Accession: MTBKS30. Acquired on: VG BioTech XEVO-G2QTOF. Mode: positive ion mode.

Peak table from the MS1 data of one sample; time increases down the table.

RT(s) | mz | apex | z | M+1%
352 | 1017.463 | 1.4e3 | - | -
352 | 973.531 | 7.6e2 | - | -
353 | 1092.515 | 8.8e2 | - | -
353 | 1351.630 | 5.8e2 | 1 | 57
353 | 955.511 | 6.1e2 | - | -
353 | 423.289 | 1.7e3 | 1 | 24
353 | 1351.592 | 7.0e2 | - | -
353 | 1152.460 | 2.1e3 | - | -
353 | 630.292 | 6.2e2 | - | -
353 | 151.075 | 5.8e2 | - | -
353 | 471.268 | 6.4e2 | - | -
353 | 107.085 | 6.2e2 | - | -
353 | 1055.482 | 8.6e2 | - | -
354 | 269.226 | 6.0e2 | - | -
354 | 449.232 | 1.4e3 | - | -
354 | 452.247 | 8.1e2 | - | -
354 | 1036.491 | 9.0e2 | 1 | 34
354 | 452.257 | 7.4e2 | - | -
354 | 217.193 | 6.1e2 | - | -
355 | 1072.501 | 2.0e3 | - | -
355 | 265.159 | 8.7e2 | - | -
355 | 407.293 | 6.5e2 | - | -
355 | 171.094 | 6.3e2 | - | -
355 | 1055.492 | 6.0e2 | - | -
355 | 1134.450 | 6.7e2 | - | -
355 | 452.243 | 6.2e2 | - | -
355 | 1073.532 | 6.0e2 | - | -
355 | 433.236 | 1.1e3 | - | -
355 | 1091.532 | 7.9e2 | - | -
355 | 265.155 | 6.9e2 | - | -
355 | 327.195 | 5.8e2 | - | -
356 | 488.273 | 1.7e3 | - | -
356 | 535.291 | 1.2e3 | - | -
356 | 269.227 | 1.5e3 | 1 | 29
356 | 301.180 | 1.4e3 | - | -
356 | 550.217 | 7.5e2 | - | -
356 | 551.288 | 6.7e2 | - | -
356 | 381.138 | 1.1e3 | - | -
356 | 1071.490 | 9.8e2 | - | -
357 | 301.188 | 6.8e2 | - | -
357 | 569.223 | 8.4e2 | - | -
357 | 301.215 | 1.1e3 | - | -
357 | 1169.436 | 6.7e2 | - | -
357 | 301.184 | 6.0e2 | - | -
358 | 600.296 | 7.6e2 | - | -
358 | 339.107 | 5.9e2 | - | -
358 | 471.275 | 6.2e2 | - | -
358 | 177.055 | 1.2e3 | - | -
358 | 569.239 | 6.8e2 | - | -
358 | 574.279 | 6.3e2 | - | -
359 | 423.258 | 5.8e2 | - | -
359 | 549.221 | 7.7e2 | 1 | 51
359 | 405.282 | 8.8e2 | - | -
359 | 600.297 | 9.9e2 | - | -
359 | 423.247 | 6.0e2 | - | -
359 | 467.242 | 5.8e2 | - | -
359 | 423.289 | 1.8e3 | - | -
359 | 459.312 | 1.1e3 | 1 | 38
360 | 535.288 | 6.9e2 | - | -
360 | 127.038 | 6.0e2 | - | -
360 | 407.292 | 6.1e2 | 1 | 29
360 | 217.195 | 1.3e3 | - | -
360 | 405.276 | 8.5e2 | - | -
360 | 709.393 | 1.3e3 | - | -
360 | 443.316 | 7.0e2 | - | -
361 | 605.246 | 9.7e2 | - | -
361 | 709.380 | 2.1e3 | - | -
361 | 442.303 | 8.9e2 | - | -
361 | 439.284 | 7.8e2 | - | -
361 | 1005.512 | 1.2e3 | - | -
361 | 710.384 | 9.9e2 | - | -
361 | 449.230 | 9.2e2 | - | -
361 | 281.155 | 1.5e3 | - | -
361 | 467.251 | 7.5e2 | - | -
361 | 425.301 | 6.5e2 | - | -
361 | 293.212 | 6.1e2 | - | -
362 | 1008.538 | 8.1e2 | - | -
362 | 569.222 | 5.9e2 | - | -
362 | 125.096 | 1.6e3 | - | -
362 | 1126.511 | 9.2e2 | - | -
362 | 520.294 | 1.3e3 | - | -
362 | 170.090 | 1.1e3 | - | -
362 | 588.239 | 8.9e2 | - | -
362 | 203.177 | 7.6e2 | - | -
362 | 551.282 | 7.3e2 | - | -
362 | 1125.538 | 6.9e2 | - | -
362 | 419.151 | 6.8e2 | - | -
362 | 549.326 | 6.7e2 | - | -
362 | 300.166 | 5.8e2 | - | -
362 | 123.080 | 1.3e3 | - | -
362 | 541.218 | 1.1e3 | - | -
362 | 605.245 | 1.7e3 | 1 | 40
362 | 1125.506 | 1.6e3 | - | -
362 | 520.291 | 1.3e3 | 1 | 35
362 | 541.231 | 6.4e2 | - | -
363 | 587.233 | 1.9e3 | - | -
363 | 170.089 | 1.2e3 | - | -
363 | 437.163 | 1.0e3 | - | -
363 | 303.232 | 7.9e2 | - | -
363 | 487.265 | 1.1e3 | - | -
363 | 1125.520 | 1.1e3 | - | -
363 | 749.377 | 1.1e3 | 1 | 46
363 | 449.225 | 7.9e2 | - | -
363 | 303.227 | 6.6e2 | - | -
363 | 317.176 | 6.2e2 | - | -
363 | 1006.515 | 1.5e3 | - | -
363 | 541.215 | 9.7e2 | - | -
363 | 193.121 | 6.6e2 | - | -
363 | 211.133 | 1.3e3 | - | -
364 | 1007.523 | 7.2e2 | - | -
364 | 750.386 | 5.9e2 | - | -
364 | 437.166 | 5.9e2 | - | -
364 | 486.243 | 7.0e2 | - | -
365 | 423.289 | 1.2e3 | - | -
365 | 467.236 | 7.5e2 | - | -
365 | 299.161 | 9.6e2 | - | -
365 | 749.389 | 6.4e2 | - | -
365 | 533.230 | 6.4e2 | - | -
365 | 543.277 | 6.4e2 | - | -
365 | 441.301 | 1.3e3 | - | -
365 | 301.216 | 8.2e2 | - | -
366 | 609.264 | 6.3e2 | - | -
366 | 177.054 | 7.2e2 | - | -
367 | 467.236 | 6.8e2 | - | -
367 | 283.169 | 7.0e2 | - | -
367 | 535.228 | 6.0e2 | - | -
367 | 158.002 | 6.3e2 | - | -
368 | 283.176 | 7.7e2 | - | -
368 | 535.296 | 6.1e2 | - | -
368 | 283.168 | 1.2e3 | - | -
368 | 158.961 | 6.7e2 | - | -
369 | 201.163 | 1.5e3 | - | -
369 | 520.276 | 6.0e2 | 1 | 38
369 | 255.195 | 7.5e2 | 1 | 22
369 | 451.246 | 1.0e3 | - | -
369 | 469.263 | 6.6e2 | - | -
369 | 158.961 | 6.1e2 | - | -
369 | 203.179 | 1.4e3 | - | -
370 | 625.250 | 9.8e2 | 1 | 29
370 | 707.363 | 6.2e2 | - | -
370 | 549.209 | 1.1e3 | 1 | 24
370 | 625.262 | 7.8e2 | - | -
371 | 269.226 | 1.5e3 | - | -
371 | 551.237 | 8.9e2 | - | -
371 | 569.240 | 1.2e3 | - | -
371 | 423.290 | 9.8e2 | - | -
371 | 567.227 | 1.9e3 | - | -
371 | 255.201 | 7.0e2 | - | -
372 | 287.238 | 1.2e3 | - | -
372 | 567.212 | 8.8e2 | - | -
372 | 537.302 | 7.3e2 | - | -
372 | 569.240 | 1.1e3 | - | -
372 | 549.216 | 1.4e3 | 1 | 42
372 | 485.247 | 6.8e2 | - | -
372 | 226.181 | 7.1e2 | - | -
372 | 567.231 | 2.0e3 | 1 | 32
372 | 255.197 | 8.7e2 | - | -
373 | 301.216 | 1.4e3 | - | -
373 | 517.233 | 6.0e2 | - | -
373 | 205.070 | 6.0e2 | - | -
373 | 535.239 | 9.4e2 | - | -
373 | 549.272 | 7.0e2 | 1 | 56
373 | 426.306 | 7.4e2 | - | -
373 | 408.298 | 6.7e2 | - | -
373 | 217.195 | 6.2e2 | - | -
373 | 437.271 | 7.6e2 | - | -
374 | 407.294 | 1.9e3 | - | -
374 | 437.259 | 5.9e2 | - | -
374 | 553.242 | 9.2e2 | - | -
374 | 1071.521 | 6.1e2 | - | -
374 | 301.218 | 8.4e2 | - | -
374 | 267.172 | 6.8e2 | - | -
374 | 485.273 | 5.9e2 | - | -
374 | 485.250 | 1.8e3 | - | -
374 | 533.221 | 8.7e2 | 1 | 23
374 | 367.154 | 7.1e2 | - | -
374 | 177.055 | 5.8e2 | - | -
374 | 453.265 | 1.1e3 | - | -
374 | 367.160 | 7.2e2 | - | -
374 | 1139.478 | 6.3e2 | - | -
374 | 552.243 | 1.5e3 | - | -
374 | 1039.501 | 6.1e2 | - | -
374 | 1057.524 | 1.6e3 | 1 | 63
374 | 123.080 | 1.5e3 | - | -
374 | 365.142 | 6.2e2 | - | -
374 | 1041.536 | 5.8e2 | - | -
376 | 533.227 | 6.3e2 | - | -
376 | 125.096 | 2.0e3 | - | -
376 | 435.253 | 1.7e3 | - | -
376 | 449.236 | 6.3e2 | - | -
376 | 1058.548 | 6.8e2 | - | -
376 | 453.259 | 7.2e2 | - | -
376 | 269.226 | 1.9e3 | 1 | 23
376 | 287.238 | 1.5e3 | - | -
377 | 435.241 | 6.7e2 | - | -
377 | 535.285 | 6.0e2 | - | -
377 | 267.175 | 6.5e2 | - | -
377 | 311.235 | 8.6e2 | - | -
377 | 547.199 | 7.0e2 | - | -
377 | 549.224 | 7.6e2 | - | -
377 | 553.244 | 7.3e2 | - | -
377 | 241.214 | 5.9e2 | - | -
377 | 329.248 | 1.4e3 | - | -
377 | 535.293 | 7.2e2 | - | -
378 | 287.235 | 1.3e3 | - | -
378 | 411.327 | 9.3e2 | - | -
378 | 261.220 | 8.1e2 | - | -
378 | 547.207 | 6.1e2 | - | -
378 | 707.388 | 8.4e2 | 1 | 35
378 | 311.237 | 1.4e3 | - | -
378 | 707.370 | 1.5e3 | 1 | 47
378 | 549.210 | 1.0e3 | 1 | 32
378 | 505.191 | 5.9e2 | - | -
378 | 707.362 | 1.5e3 | - | -
379 | 471.265 | 6.7e2 | - | -
379 | 535.241 | 8.3e2 | - | -
379 | 535.232 | 8.0e2 | - | -
379 | 453.259 | 8.5e2 | - | -
379 | 435.247 | 7.1e2 | - | -
380 | 423.287 | 6.9e2 | - | -
380 | 158.961 | 6.7e2 | - | -
380 | 455.271 | 6.1e2 | - | -
380 | 441.299 | 6.0e2 | - | -
381 | 535.232 | 6.2e2 | - | -
381 | 393.226 | 1.4e3 | - | -
381 | 301.213 | 6.5e2 | - | -
381 | 599.290 | 6.2e2 | - | -
381 | 1015.514 | 8.0e2 | - | -
381 | 455.276 | 6.4e2 | - | -
381 | 158.002 | 6.2e2 | - | -
381 | 534.343 | 1.7e3 | - | -
381 | 506.315 | 1.3e3 | - | -
381 | 203.180 | 7.8e2 | 1 | 15
381 | 472.279 | 1.1e3 | 1 | 27
381 | 527.243 | 7.6e2 | - | -
381 | 551.229 | 6.3e2 | - | -
381 | 267.174 | 2.1e3 | 1 | 21
382 | 435.252 | 1.1e3 | 1 | 36
382 | 532.325 | 7.2e2 | - | -
382 | 979.566 | 7.8e2 | - | -
382 | 286.189 | 1.1e3 | - | -
382 | 187.096 | 6.3e2 | - | -
382 | 535.343 | 5.8e2 | 1 | 23
382 | 534.330 | 7.6e2 | - | -
382 | 435.255 | 1.2e3 | - | -
382 | 472.288 | 6.3e2 | - | -
383 | 613.304 | 1.2e3 | - | -
383 | 426.303 | 5.9e2 | - | -
383 | 506.311 | 1.2e3 | - | -
383 | 977.583 | 6.1e2 | - | -
384 | 452.252 | 2.0e3 | - | -
384 | 470.265 | 7.6e2 | - | -
384 | 425.296 | 7.0e2 | - | -
384 | 283.170 | 9.0e2 | - | -
384 | 287.234 | 8.3e2 | - | -
385 | 532.329 | 1.5e3 | - | -
385 | 267.175 | 1.2e3 | - | -
385 | 287.242 | 6.0e2 | - | -
385 | 525.220 | 7.9e2 | 1 | 31
385 | 990.548 | 6.8e2 | 1 | 57
385 | 435.254 | 6.0e2 | - | -
385 | 433.237 | 2.1e3 | 1 | 30
385 | 505.300 | 1.0e3 | - | -
385 | 516.214 | 8.8e2 | - | -
385 | 415.227 | 8.2e2 | 1 | 26
385 | 453.253 | 7.2e2 | - | -
385 | 407.290 | 6.4e2 | - | -
386 | 269.226 | 1.5e3 | - | -
386 | 287.238 | 1.5e3 | - | -
386 | 535.286 | 6.3e2 | - | -
386 | 443.316 | 1.5e3 | - | -
386 | 1073.522 | 6.7e2 | 1 | 56
386 | 505.307 | 7.6e2 | - | -
386 | 453.257 | 7.1e2 | - | -
386 | 187.060 | 6.3e2 | - | -
387 | 441.307 | 8.0e2 | - | -
387 | 277.221 | 6.0e2 | - | -
387 | 516.220 | 6.8e2 | - | -
387 | 625.258 | 1.8e3 | 1 | 43
387 | 504.300 | 1.4e3 | - | -
387 | 443.319 | 1.4e3 | 1 | 43
388 | 625.246 | 1.1e3 | - | -
389 | 457.296 | 1.4e3 | 1 | 34
389 | 705.339 | 6.5e2 | - | -
390 | 625.256 | 9.0e2 | - | -
390 | 441.301 | 1.1e3 | - | -
390 | 691.378 | 6.8e2 | - | -
390 | 177.055 | 5.9e2 | - | -
391 | 751.386 | 7.3e2 | 1 | 28
391 | 441.298 | 7.0e2 | - | -
391 | 440.282 | 6.9e2 | - | -
391 | 534.341 | 6.2e2 | - | -
391 | 171.102 | 8.8e2 | - | -
391 | 269.231 | 7.0e2 | - | -
391 | 267.175 | 2.0e3 | - | -
391 | 453.263 | 1.9e3 | - | -
392 | 436.264 | 1.4e3 | - | -
392 | 469.261 | 8.1e2 | - | -
392 | 283.172 | 7.3e2 | - | -
392 | 454.265 | 6.0e2 | - | -
392 | 314.136 | 5.9e2 | - | -
392 | 158.961 | 6.6e2 | - | -
392 | 436.257 | 1.5e3 | - | -
392 | 293.191 | 1.7e3 | - | -
392 | 311.202 | 9.9e2 | - | -
392 | 407.292 | 7.3e2 | - | -
393 | 471.275 | 1.9e3 | - | -
393 | 171.100 | 8.2e2 | - | -
393 | 525.274 | 6.6e2 | - | -
393 | 453.266 | 2.0e3 | - | -
393 | 203.179 | 6.2e2 | - | -
393 | 407.300 | 5.8e2 | - | -
394 | 283.169 | 9.5e2 | - | -
394 | 435.243 | 7.9e2 | - | -
394 | 453.257 | 8.5e2 | - | -
395 | 471.270 | 6.0e2 | 1 | 47
396 | 435.254 | 6.5e2 | - | -
397 | 287.240 | 6.4e2 | - | -
397 | 158.003 | 6.3e2 | - | -
397 | 469.258 | 9.2e2 | - | -
397 | 365.144 | 5.8e2 | - | -
398 | 453.264 | 8.0e2 | - | -
398 | 469.268 | 7.0e2 | 1 | 35
398 | 451.250 | 1.0e3 | 1 | 30
399 | 267.175 | 7.0e2 | - | -
399 | 283.170 | 6.5e2 | - | -
399 | 158.961 | 6.1e2 | - | -
399 | 435.254 | 7.7e2 | 1 | 40
399 | 533.225 | 6.9e2 | - | -
399 | 469.258 | 9.4e2 | - | -
399 | 471.276 | 8.8e2 | - | -
400 | 551.232 | 1.0e3 | - | -
400 | 533.222 | 8.1e2 | 1 | 34
401 | 217.195 | 1.5e3 | 1 | 16
401 | 435.253 | 6.1e2 | - | -
401 | 439.285 | 6.9e2 | 1 | 38
402 | 265.163 | 8.3e2 | - | -
402 | 169.085 | 1.9e3 | 1 | 12
402 | 469.258 | 7.6e2 | - | -
403 | 425.299 | 7.8e2 | - | -
403 | 487.270 | 1.8e3 | - | -
403 | 255.211 | 7.5e2 | - | -
403 | 405.279 | 1.9e3 | 1 | 28
403 | 504.296 | 1.7e3 | 1 | 29
403 | 787.329 | 1.4e3 | - | -
403 | 532.323 | 1.0e3 | 1 | 31
404 | 691.357 | 9.3e2 | 1 | 37
404 | 265.158 | 8.5e2 | - | -
404 | 691.369 | 6.8e2 | - | -
404 | 532.332 | 6.3e2 | - | -
405 | 504.287 | 7.6e2 | - | -
405 | 112.018 | 7.0e2 | - | -
407 | 431.221 | 2.1e3 | 1 | 30
407 | 485.253 | 1.4e3 | - | -
407 | 268.177 | 7.9e2 | - | -
407 | 525.212 | 1.8e3 | - | -
407 | 231.049 | 7.9e2 | - | -
407 | 469.251 | 7.7e2 | - | -
407 | 487.273 | 9.7e2 | - | -
407 | 203.178 | 8.5e2 | - | -
407 | 485.259 | 1.3e3 | - | -
407 | 469.265 | 8.4e2 | - | -
407 | 453.262 | 9.9e2 | - | -
408 | 283.170 | 1.7e3 | - | -
408 | 432.230 | 6.2e2 | - | -
408 | 451.256 | 9.5e2 | - | -
409 | 470.269 | 6.0e2 | - | -
409 | 470.261 | 6.8e2 | 1 | 48
409 | 488.305 | 8.2e2 | - | -
409 | 441.305 | 6.6e2 | 1 | 45
409 | 158.962 | 6.0e2 | - | -
410 | 454.268 | 9.0e2 | - | -
410 | 441.297 | 9.0e2 | - | -
410 | 419.257 | 6.9e2 | - | -
410 | 456.283 | 6.2e2 | - | -
410 | 435.253 | 1.6e3 | 1 | 23
410 | 978.600 | 8.1e2 | - | -
410 | 269.190 | 2.1e3 | - | -
410 | 283.169 | 7.4e2 | - | -
411 | 490.316 | 1.1e3 | - | -
411 | 268.180 | 8.6e2 | - | -
411 | 488.297 | 7.7e2 | - | -
411 | 455.279 | 2.1e3 | - | -
411 | 423.288 | 1.0e3 | 1 | 26
412 | 530.308 | 6.0e2 | - | -
412 | 1013.497 | 7.1e2 | - | -
412 | 959.550 | 6.0e2 | - | -
412 | 505.301 | 8.4e2 | - | -
412 | 533.342 | 7.2e2 | - | -
412 | 751.391 | 1.4e3 | 1 | 43
412 | 691.369 | 1.1e3 | - | -
413 | 1013.516 | 6.0e2 | - | -
413 | 282.606 | 6.9e2 | - | -
413 | 758.855 | 5.8e2 | - | -
413 | 530.318 | 6.9e2 | - | -
413 | 284.605 | 9.6e2 | 1 | 24
413 | 526.225 | 6.7e2 | - | -
413 | 505.285 | 6.0e2 | - | -
413 | 247.147 | 6.7e2 | - | -
413 | 1001.982 | 1.4e3 | - | -
